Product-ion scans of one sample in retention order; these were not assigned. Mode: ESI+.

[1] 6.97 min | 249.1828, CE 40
57.0706 (50)
58.0658 (49)
67.0548 (40)
79.0546 (39)
81.0704 (69)
84.0810 (79)
84.9601 (100)
86.0969 (48)
90.9772 (41)
93.0703 (84)
95.0860 (57)
98.0972 (52)
98.9754 (39)
105.0701 (52)
109.1018 (41)
133.1014 (55)
135.1171 (47)
136.1120 (39)
160.0763 (45)
161.0969 (41)
193.0077 (57)
220.9063 (60)

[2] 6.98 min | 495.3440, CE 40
55.0364 (5)
55.0392 (4)
64.9780 (6)
85.9564 (3)
104.1074 (5)
184.0735 (4)
216.0125 (25)
300.9781 (6)
359.2168 (35)
360.2210 (4)
477.2818 (7)
495.3416 (100)

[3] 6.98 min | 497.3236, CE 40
64.9779 (3)
90.9772 (3)
104.1072 (2)
105.0709 (1)
156.9553 (2)
184.0728 (2)
250.1690 (1)
276.3452 (1)
292.9284 (2)
300.9604 (3)
497.3305 (100)

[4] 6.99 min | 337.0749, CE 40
64.9780 (3)
67.0548 (3)
69.0703 (3)
81.0704 (3)
95.0855 (4)
300.9716 (4)
337.0754 (100)

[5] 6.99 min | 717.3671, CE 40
65.0421 (4)
117.0445 (3)
121.0946 (4)
181.8639 (3)
215.2691 (42)
294.0331 (4)
300.9494 (7)
480.4237 (5)
555.3109 (29)
717.3586 (100)

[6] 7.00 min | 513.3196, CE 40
57.0337 (3)
64.9781 (4)
84.9603 (3)
213.7681 (4)
300.9491 (4)
455.7566 (3)
485.8122 (4)
495.3050 (4)
513.3243 (100)

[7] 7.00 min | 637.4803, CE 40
57.0343 (1)
64.8907 (1)
67.0548 (2)
81.0705 (2)
93.0703 (1)
300.9550 (1)
300.9905 (1)
301.2149 (1)
303.2278 (1)
357.2426 (1)
637.4810 (100)

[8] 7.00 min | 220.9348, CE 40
57.0708 (5)
58.0659 (100)
74.0607 (4)
90.9772 (83)
96.0812 (3)
137.0603 (3)
138.0917 (4)
146.0609 (2)
148.0758 (6)
160.0757 (9)
161.0957 (4)
165.0549 (8)
179.1065 (7)
215.8034 (7)

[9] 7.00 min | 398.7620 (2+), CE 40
56.9656 (16)
57.0706 (5)
64.9780 (16)
71.0735 (8)
86.0970 (48)
125.0001 (17)
163.0155 (17)
184.0744 (7)
194.9350 (10)
214.6575 (11)
217.1967 (11)
217.2178 (4)
262.9230 (18)
313.2052 (9)
319.1946 (100)
320.1981 (17)
337.2050 (73)
338.2069 (14)
351.2208 (9)
478.3292 (79)
479.3326 (18)
502.3273 (4)

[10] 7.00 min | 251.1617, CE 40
213.8842 (16)
213.9091 (100)

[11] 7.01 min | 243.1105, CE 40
57.0707 (3)
106.9508 (2)
187.0936 (2)
217.8986 (6)
229.0740 (4)
243.1105 (100)

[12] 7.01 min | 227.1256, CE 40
90.9770 (100)
158.9641 (20)
215.1703 (3)

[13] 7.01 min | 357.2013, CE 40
62.9824 (1)
73.0473 (2)
84.9603 (1)
90.9771 (22)
91.0576 (2)
165.0186 (1)
216.8282 (1)
216.8542 (4)
217.0808 (1)
220.9346 (11)
229.0800 (1)
257.1145 (1)
269.1476 (1)
270.9748 (1)
287.0072 (1)
288.9219 (16)
289.9258 (1)
300.9474 (1)
300.9781 (1)
325.1726 (1)
339.1909 (4)
357.2013 (100)

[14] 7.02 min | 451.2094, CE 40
53.9798 (1)
64.9780 (1)
82.0785 (1)
84.9466 (1)
90.9773 (1)
110.0594 (1)
137.8399 (1)
215.2516 (7)
219.2195 (1)
235.1074 (1)
281.7798 (1)
300.9355 (1)
300.9744 (2)
395.1685 (1)
433.3439 (6)
451.2097 (100)

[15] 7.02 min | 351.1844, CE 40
56.9655 (18)
90.9771 (30)
97.9679 (4)
110.9756 (6)
127.0072 (4)
145.0175 (6)
191.1042 (27)
195.1004 (7)
215.1277 (15)
215.1540 (7)
220.9354 (6)
263.1286 (65)
264.1302 (4)
281.1426 (54)
282.1450 (4)
282.9052 (17)
295.1587 (4)
300.9595 (6)
319.1941 (26)
333.1734 (17)
337.2048 (17)
351.1824 (100)

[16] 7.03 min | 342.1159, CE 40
84.9599 (1)
90.9768 (1)
109.0647 (1)
116.8356 (1)
181.0493 (4)
222.1625 (1)
300.9602 (4)
312.2198 (1)
342.1161 (100)

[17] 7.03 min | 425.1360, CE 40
64.9776 (2)
67.0549 (2)
81.0705 (3)
90.9772 (100)
93.0703 (2)
95.0855 (5)
107.0860 (2)
109.1010 (2)
119.0858 (2)
157.1004 (2)
158.9641 (2)
165.0911 (6)
214.0489 (32)
220.9347 (51)
258.1849 (4)
270.1822 (2)
288.9219 (79)
289.9237 (3)
300.9485 (6)
339.1901 (2)
357.2008 (28)
393.2596 (3)

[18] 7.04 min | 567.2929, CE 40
63.0298 (2)
63.0340 (2)
64.9780 (1)
90.9772 (4)
158.9644 (2)
163.1116 (2)
214.8871 (3)
214.9122 (1)
226.9520 (5)
300.9509 (1)
323.1837 (1)
362.9267 (1)
567.2921 (100)

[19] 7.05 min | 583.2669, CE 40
64.9782 (5)
73.0313 (3)
90.9776 (5)
123.8569 (3)
158.9638 (3)
198.9750 (4)
214.7690 (11)
279.0902 (11)
297.1013 (6)
300.9440 (7)
300.9820 (7)
332.2893 (3)
355.9716 (3)
491.2488 (3)
583.2736 (100)

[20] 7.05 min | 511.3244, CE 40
64.9781 (2)
85.0562 (1)
90.9772 (1)
184.0748 (1)
185.0433 (4)
189.0315 (1)
213.8083 (3)
213.8338 (17)
227.0527 (1)
264.1537 (1)
300.9789 (4)
449.3226 (2)
493.3184 (2)
497.9603 (1)
511.3251 (100)

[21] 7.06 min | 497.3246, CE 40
64.9781 (3)
90.9770 (3)
104.1073 (2)
156.9545 (3)
184.0741 (5)
193.2042 (2)
213.7544 (2)
213.7860 (6)
213.8276 (11)
292.9237 (2)
300.9522 (5)
479.3190 (2)
497.3270 (100)

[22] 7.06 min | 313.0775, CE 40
57.0706 (3)
73.0474 (8)
81.0704 (3)
91.0577 (3)
95.0859 (3)
125.0210 (3)
215.0463 (11)
225.0444 (3)
265.0188 (5)
266.9991 (18)
281.0503 (11)
283.0306 (23)
284.0306 (3)
297.0472 (6)
299.0618 (100)
300.0621 (12)
300.9696 (3)

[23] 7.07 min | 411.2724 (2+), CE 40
69.0706 (18)
81.0705 (12)
83.0497 (7)
83.0860 (8)
86.0969 (7)
95.0860 (12)
97.0652 (92)
97.1014 (8)
107.0857 (7)
109.0651 (100)
109.1015 (10)
121.1012 (7)
123.0806 (12)
133.1011 (6)
135.1168 (6)
214.1502 (7)
313.2519 (10)
319.1953 (10)
337.2048 (7)
339.2203 (6)
411.2728 (86)
504.3417 (6)

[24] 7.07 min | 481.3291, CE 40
61.0489 (3)
64.9779 (6)
90.9771 (6)
255.7278 (4)
300.9546 (8)
350.8905 (4)
422.8013 (4)
436.8003 (4)
481.3253 (100)

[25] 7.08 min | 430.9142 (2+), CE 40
69.0706 (4)
83.0865 (3)
90.9772 (85)
95.0857 (3)
119.0857 (4)
133.1007 (3)
157.1018 (3)
158.9643 (45)
215.5798 (8)
215.6065 (7)
224.2377 (4)
226.9517 (100)
240.1769 (3)
250.2543 (7)
258.1848 (10)
262.2165 (4)
300.2684 (5)
300.9740 (4)
384.3265 (4)
408.7106 (7)
412.3578 (60)
413.3607 (22)

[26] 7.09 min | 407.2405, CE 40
64.9779 (2)
81.0701 (3)
83.0856 (2)
86.0968 (4)
95.0855 (3)
135.0025 (4)
138.0867 (2)
217.1324 (2)
259.0038 (2)
267.1759 (2)
300.9461 (3)
300.9792 (3)
330.9062 (2)
335.1646 (3)
375.2484 (6)
407.2361 (100)

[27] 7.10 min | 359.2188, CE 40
56.9656 (1)
85.0150 (1)
90.9768 (4)
226.2159 (5)
231.2674 (1)
263.8718 (1)
295.1928 (2)
300.9767 (6)
313.1494 (2)
313.2031 (6)
327.0439 (2)
331.2142 (2)
341.2041 (2)
344.9748 (2)
359.2159 (100)

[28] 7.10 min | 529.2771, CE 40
61.9088 (14)
64.9781 (58)
84.9601 (14)
90.9772 (27)
119.9718 (14)
278.1701 (13)
295.0672 (15)
300.9689 (100)
311.3608 (14)
329.2117 (15)
392.8806 (55)

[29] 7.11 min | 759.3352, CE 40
60.0815 (4)
86.0969 (20)
98.9848 (2)
125.0000 (18)
177.0553 (3)
184.0734 (100)
185.0770 (9)
759.3325 (4)

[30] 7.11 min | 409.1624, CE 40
80.9481 (1)
81.0702 (1)
86.0968 (1)
90.9774 (2)
289.1040 (1)
300.9779 (1)
317.1784 (1)
377.2293 (1)
409.1617 (100)

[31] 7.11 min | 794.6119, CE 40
116.1463 (3)
252.2526 (3)
300.9662 (17)
307.9614 (3)
378.2084 (4)
433.0582 (4)
457.2310 (5)
458.2346 (4)
484.3288 (5)
794.6135 (100)

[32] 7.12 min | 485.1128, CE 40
53.8998 (3)
53.9230 (4)
53.9271 (4)
90.9765 (3)
205.1443 (2)
213.8462 (3)
213.8859 (13)
213.9258 (9)
213.9580 (3)
213.9962 (2)
300.9369 (3)
300.9791 (3)
417.1570 (5)
485.1126 (100)

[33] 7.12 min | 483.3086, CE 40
55.0482 (2)
64.9780 (4)
72.8949 (2)
90.9767 (5)
95.0858 (2)
184.0733 (4)
288.9197 (7)
300.9739 (12)
302.2263 (3)
353.6695 (3)
376.9643 (3)
451.3489 (7)
483.3047 (100)

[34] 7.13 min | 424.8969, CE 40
55.0550 (2)
67.0547 (2)
69.0703 (2)
81.0704 (3)
83.0860 (3)
90.9771 (100)
93.0707 (2)
95.0857 (3)
107.0858 (3)
109.1013 (2)
145.1025 (2)
165.0914 (9)
220.0428 (8)
220.9347 (48)
226.1591 (4)
288.9222 (79)
357.2006 (17)
365.3076 (4)
366.3111 (2)
379.2151 (4)

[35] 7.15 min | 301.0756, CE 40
245.0794 (4)
258.0531 (3)
286.0478 (3)
301.0755 (100)

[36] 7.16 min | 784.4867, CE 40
60.0815 (4)
86.0970 (20)
124.9377 (27)
125.0000 (17)
142.9481 (6)
184.0734 (100)
215.2585 (4)
430.2080 (3)
461.2039 (60)
462.2084 (3)
784.4805 (34)

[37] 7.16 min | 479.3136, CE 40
84.8776 (1)
86.0967 (3)
87.1000 (1)
125.0001 (1)
300.9709 (2)
382.7780 (1)
393.2272 (2)
479.3153 (100)

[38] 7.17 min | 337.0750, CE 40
81.0703 (2)
95.0857 (2)
337.0749 (100)

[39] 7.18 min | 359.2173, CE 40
229.1173 (3)
313.2057 (1)
327.1848 (1)
341.2052 (1)
359.2167 (100)

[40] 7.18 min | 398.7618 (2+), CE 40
56.9656 (15)
57.0706 (6)
64.9781 (13)
71.0737 (8)
86.0970 (46)
125.0001 (15)
163.0153 (17)
184.0740 (5)
194.9360 (9)
216.2865 (11)
262.9238 (18)
300.9695 (5)
313.2076 (10)
319.1943 (100)
320.1987 (17)
337.2051 (78)
338.2087 (14)
351.2219 (10)
353.0410 (6)
371.0511 (8)
478.3297 (80)
479.3334 (19)

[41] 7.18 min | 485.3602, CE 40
53.8999 (2)
53.9023 (3)
53.9270 (4)
53.9298 (3)
54.0526 (2)
73.9148 (2)
90.9771 (4)
129.0985 (2)
176.9884 (2)
213.8156 (2)
213.8463 (4)
213.8834 (11)
213.9249 (8)
213.9591 (3)
300.9479 (4)
300.9857 (3)
359.2180 (3)
471.1837 (4)
485.3564 (100)

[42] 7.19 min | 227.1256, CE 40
90.9771 (100)
158.9642 (19)

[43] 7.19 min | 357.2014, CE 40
62.9824 (1)
73.0473 (2)
84.9598 (1)
90.9771 (21)
91.0577 (2)
139.9136 (1)
215.2360 (7)
217.0815 (7)
220.9348 (12)
231.0978 (1)
233.2449 (1)
243.0970 (2)
245.1039 (1)
257.1115 (3)
287.0083 (1)
288.9222 (14)
289.9249 (1)
300.9607 (2)
322.2751 (1)
339.1902 (1)
339.3034 (1)
357.2010 (100)

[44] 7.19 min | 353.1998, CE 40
56.9656 (22)
80.9481 (8)
81.0703 (5)
90.9771 (9)
95.0856 (4)
187.0643 (7)
194.1152 (6)
205.0748 (6)
215.2494 (10)
215.2756 (13)
223.1012 (13)
241.1113 (100)
242.1143 (6)
255.1249 (8)
259.1220 (39)
261.2207 (7)
300.9565 (6)
321.2083 (5)
335.1933 (9)
339.1426 (5)
339.2219 (11)
353.1978 (92)

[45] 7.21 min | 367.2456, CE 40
56.9654 (2)
90.9771 (6)
107.0859 (1)
171.8323 (1)
216.0125 (1)
220.9344 (1)
300.9417 (3)
300.9851 (4)
335.2230 (8)
339.1507 (1)
349.9054 (1)
353.2017 (5)
367.2434 (100)

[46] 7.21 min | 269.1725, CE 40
55.0552 (5)
57.0707 (4)
67.0548 (7)
81.0704 (9)
84.9599 (13)
92.8648 (4)
93.0702 (8)
95.0858 (7)
97.0648 (5)
106.1329 (4)
107.0862 (8)
109.1011 (4)
121.1014 (5)
132.9874 (8)
135.1176 (5)
145.1019 (4)
169.1019 (4)
176.8922 (4)
237.0380 (4)
237.1465 (12)
251.2009 (6)
269.1724 (100)

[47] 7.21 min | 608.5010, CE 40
55.0710 (2)
64.9780 (2)
200.2290 (2)
300.9647 (7)
330.1888 (2)
502.3405 (3)
523.5504 (2)
589.3989 (2)
608.5016 (100)

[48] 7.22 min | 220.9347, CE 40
58.0659 (100)
74.0606 (4)
90.9771 (88)
96.0809 (3)
138.0914 (3)
146.0599 (2)
148.0755 (6)
160.0759 (6)
161.0963 (2)
214.9014 (8)

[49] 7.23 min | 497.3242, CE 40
64.9783 (2)
104.1073 (4)
156.9544 (3)
184.0751 (2)
242.2013 (2)
292.9279 (2)
300.9472 (5)
300.9895 (4)
301.8232 (2)
361.6993 (2)
373.2324 (3)
479.3145 (2)
497.3238 (100)

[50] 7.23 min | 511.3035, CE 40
50.9143 (2)
55.9107 (2)
64.9781 (4)
90.9770 (3)
120.8729 (2)
215.8646 (22)
300.9627 (8)
375.1802 (4)
443.1682 (4)
493.2527 (12)
493.3238 (2)
511.3085 (100)

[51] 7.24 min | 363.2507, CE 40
56.9656 (2)
72.0814 (3)
90.9771 (60)
91.0548 (1)
93.0703 (2)
105.0703 (2)
106.8481 (1)
119.0858 (1)
158.9643 (33)
216.9845 (9)
226.9516 (23)
236.0936 (1)
257.1886 (2)
300.9537 (3)
331.1538 (2)
331.2634 (3)
335.1534 (12)
345.2419 (2)
345.2874 (2)
349.1693 (8)
353.1632 (3)
363.2517 (100)

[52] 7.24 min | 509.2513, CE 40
53.0456 (3)
64.9780 (5)
90.9769 (4)
111.0812 (4)
135.0041 (3)
203.0525 (10)
213.7523 (22)
213.7878 (4)
213.8237 (3)
229.0042 (4)
287.8332 (3)
300.9390 (3)
300.9803 (6)
346.9196 (3)
509.2492 (100)

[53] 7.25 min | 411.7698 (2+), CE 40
69.0705 (18)
81.0705 (13)
83.0495 (6)
83.0861 (8)
86.0969 (17)
95.0858 (14)
97.0651 (88)
97.1013 (9)
109.0650 (100)
109.1013 (10)
121.1015 (7)
123.0807 (11)
124.9997 (5)
163.0153 (6)
313.2527 (9)
319.1943 (22)
321.2098 (10)
337.2044 (13)
339.2207 (15)
393.2363 (10)
502.3285 (12)
504.3433 (13)

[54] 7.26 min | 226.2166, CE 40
90.9770 (100)
158.9642 (17)
226.2166 (39)

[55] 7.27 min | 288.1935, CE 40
88.0762 (4)
90.9771 (100)
106.0866 (3)
220.9347 (64)
257.1516 (3)
288.1935 (58)

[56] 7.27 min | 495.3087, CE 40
55.0323 (3)
55.0349 (3)
62.9827 (3)
64.9780 (4)
81.0177 (2)
83.0122 (3)
90.9771 (3)
104.1070 (3)
124.9374 (3)
184.0739 (4)
196.8486 (2)
213.8028 (8)
213.8440 (15)
213.8803 (3)
244.0487 (2)
300.8793 (3)
300.9541 (3)
347.2986 (2)
359.2163 (32)
477.1964 (4)
495.3063 (100)

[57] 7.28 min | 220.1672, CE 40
58.0659 (57)
74.0608 (2)
90.9771 (100)
148.0758 (5)
160.0757 (4)
216.1857 (4)
216.2123 (3)
220.1679 (29)

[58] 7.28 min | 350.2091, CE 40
56.9656 (10)
81.0190 (7)
81.0705 (7)
84.9603 (71)
90.9771 (100)
94.0275 (6)
218.8695 (8)
220.9373 (15)
282.9051 (53)
282.9376 (7)
300.9175 (12)
300.9484 (16)
300.9897 (10)
304.1890 (11)
304.2727 (7)
318.2429 (28)
319.1947 (39)
332.2214 (21)
332.2687 (43)
336.1563 (7)
337.1320 (45)
337.2038 (32)

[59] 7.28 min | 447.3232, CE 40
57.0705 (3)
62.0015 (3)
64.9780 (5)
81.0704 (4)
90.9771 (6)
147.1177 (3)
184.0739 (4)
188.0458 (4)
300.9501 (8)
415.2898 (4)
415.3571 (11)
447.3189 (100)

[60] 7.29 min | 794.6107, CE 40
216.9489 (20)
300.9529 (3)
300.9889 (2)
378.2087 (3)
424.2086 (2)
457.2311 (4)
484.3280 (4)
687.4165 (2)
767.7368 (2)
794.6127 (100)

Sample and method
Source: Triticum aestivum
MS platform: Thermo Q Exactive HF-X Orbitrap
Method: positive polarity, C18
Material: grain
Strain: Zhengmai 7698
Extract: 80% methanol
This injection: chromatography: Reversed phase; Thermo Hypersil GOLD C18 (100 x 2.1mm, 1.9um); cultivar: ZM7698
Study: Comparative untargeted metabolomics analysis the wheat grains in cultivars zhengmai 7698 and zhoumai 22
